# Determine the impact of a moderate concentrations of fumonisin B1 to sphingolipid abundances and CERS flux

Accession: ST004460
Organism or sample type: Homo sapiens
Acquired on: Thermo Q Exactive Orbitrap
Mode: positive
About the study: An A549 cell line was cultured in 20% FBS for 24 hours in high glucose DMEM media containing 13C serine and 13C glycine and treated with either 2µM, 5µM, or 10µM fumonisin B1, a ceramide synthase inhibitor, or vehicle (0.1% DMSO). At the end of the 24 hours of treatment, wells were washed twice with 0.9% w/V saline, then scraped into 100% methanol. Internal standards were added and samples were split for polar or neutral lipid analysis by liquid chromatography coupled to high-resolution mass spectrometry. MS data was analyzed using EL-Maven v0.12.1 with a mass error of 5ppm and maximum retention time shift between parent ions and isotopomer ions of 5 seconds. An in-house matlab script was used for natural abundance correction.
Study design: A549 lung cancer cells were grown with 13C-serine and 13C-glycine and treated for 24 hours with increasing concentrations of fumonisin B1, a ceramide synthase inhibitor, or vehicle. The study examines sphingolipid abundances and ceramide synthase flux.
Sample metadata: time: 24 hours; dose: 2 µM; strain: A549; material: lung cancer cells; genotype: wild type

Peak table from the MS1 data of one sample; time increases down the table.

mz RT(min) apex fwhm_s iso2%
530.381 5.02 2.3e5 14 -
361.758 5.02 2.1e5 12 -
271.190 5.02 1.9e5 14 -
434.239 5.03 2.9e5 32 -
345.191 5.04 1.6e5 10 -
362.254 5.04 1.6e5 59 -
508.312 5.04 1.5e5 54 -
529.378 5.06 1.6e6 14 -
490.308 5.06 1.6e5 12 -
363.734 5.06 2.3e5 13 -
311.222 5.06 1.6e5 36 -
485.352 5.07 1.5e6 15 -
325.237 5.07 2.7e5 9 -
318.228 5.10 1.6e5 28 -
283.121 5.12 1.6e5 36 -
263.056 5.13 5.5e5 34 -
224.063 5.14 3.1e5 34 -
239.107 5.14 2.1e5 6 -
269.175 5.16 2.8e5 6 -
550.323 5.16 2.6e5 25 -
456.819 5.16 2.2e5 10 -
329.005 5.16 1.7e5 8 -
327.008 5.16 1.7e5 8 -
416.301 5.18 1.7e5 11 -
313.237 5.19 9.9e5 7 -
456.317 5.19 5.0e5 9 -
330.264 5.19 3.9e5 7 -
335.219 5.19 2.3e5 6 -
478.330 5.19 2.3e5 10 -
402.249 5.19 4.9e5 17 -
322.259 5.19 4.1e5 12 -
390.779 5.19 3.6e5 10 -
434.806 5.19 3.2e5 10 -
350.218 5.19 2.2e5 13 -
412.291 5.20 9.0e5 10 -
404.265 5.21 3.2e5 23 -
390.278 5.22 9.6e5 10 -
434.304 5.22 7.3e5 11 -
718.496 5.22 7.0e5 10 9
368.265 5.22 2.0e5 8 -
630.443 5.23 1.7e6 9 6
366.285 5.23 1.3e6 10 -
674.469 5.23 1.2e6 9 6
476.286 5.23 7.0e5 17 -
406.244 5.23 3.5e5 27 -
327.214 5.23 2.2e5 10 -
349.259 5.23 1.9e5 10 -
359.164 5.24 4.0e5 5 -
415.267 5.26 4.5e5 10 -
459.293 5.26 4.4e5 10 -
371.241 5.26 4.3e5 11 -
503.320 5.26 3.3e5 10 -
547.346 5.26 2.6e5 9 -
591.372 5.26 1.7e5 10 -
341.269 5.26 1.5e5 13 -
327.253 5.26 3.1e5 7 -
315.217 5.26 2.0e5 9 -
566.318 5.27 1.7e5 18 -
335.164 5.28 1.6e5 6 -
530.874 5.32 5.1e5 10 -
552.385 5.32 3.4e5 9 -
530.372 5.34 9.7e5 9 -
295.227 5.34 3.1e5 12 -
332.243 5.38 2.0e5 29 -
418.280 5.39 2.0e5 30 -
420.306 5.43 1.7e6 9 -
433.806 5.43 1.9e5 9 -
271.227 5.44 3.7e5 24 -
337.178 5.46 2.6e5 5 -
421.309 5.46 2.0e5 8 -
221.117 5.46 2.0e5 5 -
293.208 5.46 1.5e5 31 -
398.293 5.47 7.3e5 9 -
277.180 5.47 3.5e5 5 -
283.191 5.47 2.0e5 5 -
294.207 5.47 1.6e5 5 -
329.232 5.47 1.5e5 10 -
313.180 5.47 1.6e5 17 -
492.281 5.48 6.8e5 19 -
285.243 5.48 2.1e5 24 -
734.527 5.49 1.2e6 10 8
383.279 5.49 2.9e5 7 -
376.280 5.49 2.7e5 10 -
400.306 5.50 2.4e5 8 -
381.146 5.50 2.1e5 5 -
359.164 5.51 6.1e5 5 -
341.154 5.51 2.3e5 5 -
690.501 5.52 1.5e6 11 7
277.216 5.52 1.8e5 18 -
325.201 5.53 5.3e5 5 -
297.243 5.54 1.0e6 6 -
647.478 5.54 5.5e5 12 -
279.232 5.54 2.0e5 12 -
314.269 5.55 1.5e5 5 -
646.475 5.57 1.8e6 12 -
515.367 5.57 4.1e5 8 -
493.354 5.58 1.2e6 8 -
241.177 5.58 3.0e5 17 -
524.164 5.59 2.0e5 12 -
299.222 5.61 3.2e5 7 -
385.295 5.64 1.5e5 10 -
230.248 5.66 3.6e5 6 -
418.801 5.66 1.8e5 8 -
405.301 5.68 1.7e6 9 -
427.346 5.68 5.3e5 13 -
594.161 5.68 2.3e5 6 -
431.298 5.68 1.5e5 13 -
396.788 5.69 2.2e5 7 -
405.803 5.71 7.0e5 8 -
240.232 5.71 3.1e5 5 -
223.112 5.71 2.2e5 5 -
310.202 5.71 2.2e5 6 -
236.222 5.71 1.5e5 22 -
365.278 5.72 7.8e5 6 -
376.233 5.72 4.9e5 11 -
309.206 5.73 8.6e5 5 6
341.305 5.73 1.6e5 6 -
383.288 5.74 6.9e5 8 -
321.240 5.74 6.0e5 5 -
299.258 5.74 4.7e5 6 -
281.248 5.74 3.8e5 6 -
249.182 5.74 2.7e5 8 -
365.290 5.74 2.6e5 14 -
263.237 5.74 2.1e5 5 -
378.249 5.74 2.0e5 12 -
253.216 5.74 1.7e5 17 -
294.207 5.75 3.5e5 5 -
749.546 5.75 2.3e5 9 -
383.320 5.77 4.2e5 15 -
387.272 5.77 2.7e5 15 -
322.201 5.77 1.6e5 13 -
311.126 5.78 2.1e5 5 -
660.490 5.79 1.8e6 8 7
255.232 5.79 2.1e5 36 -
332.222 5.79 1.5e5 11 -
338.290 5.80 1.4e6 17 -
321.264 5.80 7.2e5 13 -
343.246 5.81 2.5e5 14 -
298.082 5.81 4.3e5 7 -
332.120 5.82 1.5e6 7 12
337.075 5.82 1.1e6 7 12
617.467 5.82 6.2e5 9 -
224.063 5.82 5.2e5 7 -
353.049 5.82 2.2e5 7 -
225.043 5.82 1.9e5 7 -
338.074 5.82 1.9e5 6 -
315.093 5.83 8.0e5 7 13
316.093 5.83 1.6e5 6 -
299.062 5.84 3.5e5 6 -
283.121 5.84 2.9e5 7 -
333.119 5.84 2.6e5 6 -
285.290 5.85 1.6e6 7 -
271.169 5.85 7.3e5 13 -
294.264 5.85 5.2e5 19 -
348.238 5.85 1.8e5 5 -
353.269 5.85 1.5e5 27 -
277.237 5.86 5.2e5 17 -
367.285 5.86 2.0e5 10 -
304.300 5.87 1.2e6 7 -
339.217 5.87 5.7e5 4 -
321.150 5.88 7.3e5 6 5
343.132 5.88 4.0e5 7 -
279.196 5.88 2.4e5 8 -
285.185 5.88 1.6e5 53 -
313.238 5.89 2.4e5 11 -
301.285 5.90 1.6e6 5 -
305.175 5.93 2.4e5 7 -
309.279 5.93 1.5e5 8 -
412.309 5.93 1.5e5 10 -
291.196 5.94 6.1e5 5 -
290.269 5.94 2.0e5 5 -
331.188 5.94 6.3e5 5 -
253.144 5.95 4.3e5 5 -
277.180 5.96 5.3e5 5 -
221.117 5.96 4.7e5 5 -
299.162 5.96 4.3e5 5 -
267.232 5.96 2.0e5 8 -
355.284 5.97 6.8e5 9 -
377.266 5.97 2.0e5 9 -
358.295 5.97 1.5e5 8 -
328.216 5.99 2.1e5 5 -
248.259 5.99 1.6e5 4 -
372.311 6.00 4.9e5 9 -
329.154 6.01 1.1e6 5 -
718.532 6.01 4.9e5 9 9
369.300 6.01 3.6e5 6 -
445.314 6.01 1.9e5 9 -
391.282 6.01 1.5e5 5 -
674.505 6.03 4.8e5 10 -
401.288 6.03 3.8e5 9 -
379.306 6.03 3.1e5 8 -
313.274 6.03 3.0e5 26 -
323.222 6.03 1.9e5 5 -
383.315 6.03 1.7e5 7 -
675.509 6.06 1.6e5 10 -
372.242 6.07 1.5e5 5 -
269.248 6.08 1.1e6 6 -
416.268 6.09 3.7e5 5 -
504.321 6.09 2.4e5 5 -
352.306 6.10 1.9e6 10 -
335.279 6.10 8.1e5 9 -
460.294 6.10 4.0e5 5 -
357.262 6.10 3.6e5 8 -
630.479 6.10 3.3e5 10 -
336.311 6.10 2.7e5 6 -
321.240 6.10 2.0e5 25 -
310.235 6.10 1.5e5 5 -
288.253 6.11 5.5e5 7 -
283.263 6.11 2.3e5 13 -
407.197 6.12 2.8e5 5 -
327.175 6.12 2.6e5 5 -
586.453 6.13 2.7e5 10 -
337.274 6.15 2.7e5 13 -
345.185 6.15 2.3e5 5 -
309.283 6.15 1.5e5 8 -
299.258 6.16 4.8e5 25 -
335.165 6.18 1.5e6 7 4
308.280 6.18 8.9e5 10 -
291.253 6.18 7.4e5 9 -
271.227 6.18 2.3e5 7 -
542.427 6.19 2.9e5 9 -
357.147 6.20 5.0e5 9 -
327.253 6.21 1.5e5 19 -
249.185 6.22 3.5e5 12 -
236.113 6.22 2.0e5 30 -
620.437 6.22 1.5e5 6 -
498.401 6.22 2.8e5 10 -
247.227 6.23 2.9e5 9 -
442.353 6.23 1.8e5 10 -
244.227 6.23 1.6e5 5 -
230.248 6.24 7.7e5 6 -
440.268 6.26 1.9e5 5 -
289.154 6.27 4.6e5 6 -
325.159 6.27 3.4e5 6 -
421.233 6.27 3.4e5 6 -
251.143 6.27 2.2e5 9 -
576.411 6.27 1.8e5 6 -
305.211 6.27 1.6e5 5 -
313.144 6.28 2.2e5 5 -
298.347 6.28 1.8e5 7 -
564.320 6.29 6.3e5 5 -
546.309 6.29 4.9e5 5 -
586.302 6.29 2.3e5 5 -
361.222 6.30 2.7e5 6 -
407.197 6.31 4.1e5 6 -
511.281 6.31 2.8e5 5 -
390.170 6.32 6.6e5 5 -
454.374 6.32 2.7e5 10 -
532.385 6.32 2.3e5 5 -
412.152 6.32 1.5e5 5 -
301.141 6.33 3.8e5 10 -
343.133 6.34 2.6e5 5 -
397.238 6.34 1.9e5 7 -
374.290 6.35 2.9e5 6 -
273.185 6.35 1.9e5 8 -
313.159 6.38 5.8e5 7 -
356.316 6.38 3.3e5 6 -
488.359 6.38 2.4e5 6 -
339.290 6.39 1.0e6 7 -
410.348 6.39 2.6e5 10 -
476.304 6.40 1.2e6 5 3
458.293 6.40 4.6e5 5 -
498.286 6.40 3.6e5 5 -
331.169 6.42 1.8e6 7 3
366.322 6.42 1.8e5 11 -
353.151 6.43 7.5e5 7 -
295.148 6.43 5.3e5 7 -
348.196 6.43 1.6e5 7 -
393.309 6.44 4.7e5 4 -
299.201 6.44 3.1e5 8 -
341.269 6.44 2.4e5 10 -
630.479 6.44 2.1e5 5 -
358.295 6.44 1.5e5 9 -
444.332 6.45 2.7e5 6 -
411.094 6.46 2.5e5 5 14
268.264 6.46 2.1e5 5 -
297.083 6.47 9.0e5 5 11
223.064 6.47 5.5e5 6 11
371.102 6.47 3.9e5 5 -
406.139 6.47 3.3e5 5 13
298.082 6.47 1.6e5 5 -
308.280 6.49 5.3e5 6 -
261.185 6.49 4.7e5 6 -
291.253 6.49 4.7e5 5 -
586.453 6.49 3.0e5 5 -
349.181 6.51 1.5e6 8 4
345.185 6.52 1.5e6 5 -
371.163 6.52 5.0e5 10 -
400.306 6.52 2.7e5 6 -
341.305 6.53 7.2e5 6 -
323.295 6.53 4.9e5 6 -
363.287 6.53 4.3e5 6 -
401.269 6.53 2.6e5 7 -
315.196 6.53 2.5e5 7 -
358.332 6.53 1.5e5 5 -
468.309 6.54 3.5e5 5 -
332.331 6.56 1.1e6 7 -
542.427 6.56 3.8e5 5 -
355.321 6.56 2.4e5 6 -
247.227 6.57 1.2e6 5 -
264.254 6.57 2.9e5 5 -
269.209 6.57 2.9e5 5 -
356.280 6.60 2.9e5 5 -
498.401 6.61 4.9e5 5 -
356.247 6.65 2.0e5 5 -
312.254 6.66 2.2e5 5 -
454.374 6.68 6.4e5 5 -
313.322 6.68 3.0e5 8 -
590.427 6.69 1.5e5 7 -
329.316 6.70 6.7e5 6 -
329.211 6.71 4.6e5 6 -
732.547 6.72 1.7e5 6 -
345.185 6.72 1.5e5 5 -
500.278 6.73 3.2e5 5 10
313.159 6.75 2.2e5 5 -
410.348 6.76 7.6e5 5 10
487.356 6.76 3.8e5 5 -
400.273 6.76 1.5e5 5 -
403.233 6.77 8.3e5 5 5
494.325 6.77 4.3e5 9 -
546.401 6.77 1.9e5 6 -
355.285 6.77 1.6e5 15 -
532.352 6.77 1.5e5 5 -
688.521 6.77 2.5e5 5 -
444.299 6.77 2.4e5 5 -
488.326 6.77 2.3e5 5 -
304.248 6.78 4.4e5 6 -
287.222 6.79 4.5e5 6 -
332.201 6.79 1.5e5 5 -
297.164 6.80 6.8e5 6 -
397.332 6.80 3.7e5 13 -
459.266 6.80 2.5e5 5 -
414.358 6.81 4.3e5 12 -
310.238 6.82 2.9e5 5 -
349.295 6.82 1.9e5 5 -
644.495 6.83 3.3e5 6 -
445.309 6.83 1.9e5 5 -
502.374 6.83 1.6e5 8 -
366.322 6.83 5.5e5 6 -
385.179 6.83 3.7e5 8 -
517.330 6.83 1.9e5 5 -
363.197 6.84 8.4e5 7 5
301.216 6.87 2.5e5 12 -
269.190 6.87 1.6e5 9 -
600.469 6.88 4.4e5 6 6
316.227 6.88 2.4e5 6 -
309.279 6.90 2.8e5 6 -
416.337 6.90 1.7e5 14 -
299.201 6.90 7.8e5 7 -
348.275 6.90 3.2e5 6 -
322.295 6.91 4.5e5 5 -
305.269 6.91 3.4e5 5 -
316.285 6.91 3.1e5 6 -
544.340 6.91 1.9e5 5 -
326.378 6.91 1.7e5 7 -
509.338 6.92 5.9e5 5 -
486.350 6.92 1.6e5 5 -
482.325 6.93 1.9e5 4 -
283.263 6.94 6.8e5 5 -
311.180 6.94 6.7e5 5 -
365.266 6.94 3.6e5 4 -
343.284 6.94 2.6e5 5 -
504.335 6.94 1.7e5 5 -
556.443 6.95 5.9e5 5 5
265.253 6.95 1.8e5 5 -
332.321 6.95 1.7e5 6 -
614.333 6.97 3.7e5 5 -
592.351 6.97 1.2e6 5 5
574.340 6.97 7.4e5 5 5
609.378 6.97 2.8e5 4 -
379.321 6.97 1.8e5 6 -
539.312 6.98 3.9e5 5 -
746.563 6.98 1.7e5 6 -
502.293 6.99 8.6e5 5 16
328.321 6.99 3.8e5 6 22
311.294 7.00 1.7e6 6 2
289.323 7.00 1.4e6 6 2
306.328 7.00 3.3e5 5 -
467.291 7.00 2.3e5 5 -
512.416 7.01 7.2e5 5 4
329.316 7.01 4.7e5 7 -
261.243 7.01 4.2e5 6 -
300.290 7.02 4.3e5 6 17
702.537 7.04 2.3e5 6 -
568.340 7.05 3.5e5 5 -
520.340 7.05 2.1e5 5 -
372.160 7.05 1.8e5 7 -
544.341 7.06 6.5e5 5 4
348.275 7.07 7.8e5 6 -
407.197 7.07 1.6e5 7 -
315.175 7.08 1.3e6 5 3
468.390 7.09 8.4e5 5 9
311.180 7.09 7.2e5 7 -
284.331 7.09 2.3e5 12 -
548.299 7.09 1.6e5 5 -
486.324 7.10 7.3e5 5 4
526.317 7.10 6.8e5 5 -
332.321 7.10 2.3e5 5 -
521.362 7.10 2.1e5 5 -
658.511 7.11 3.1e5 6 -
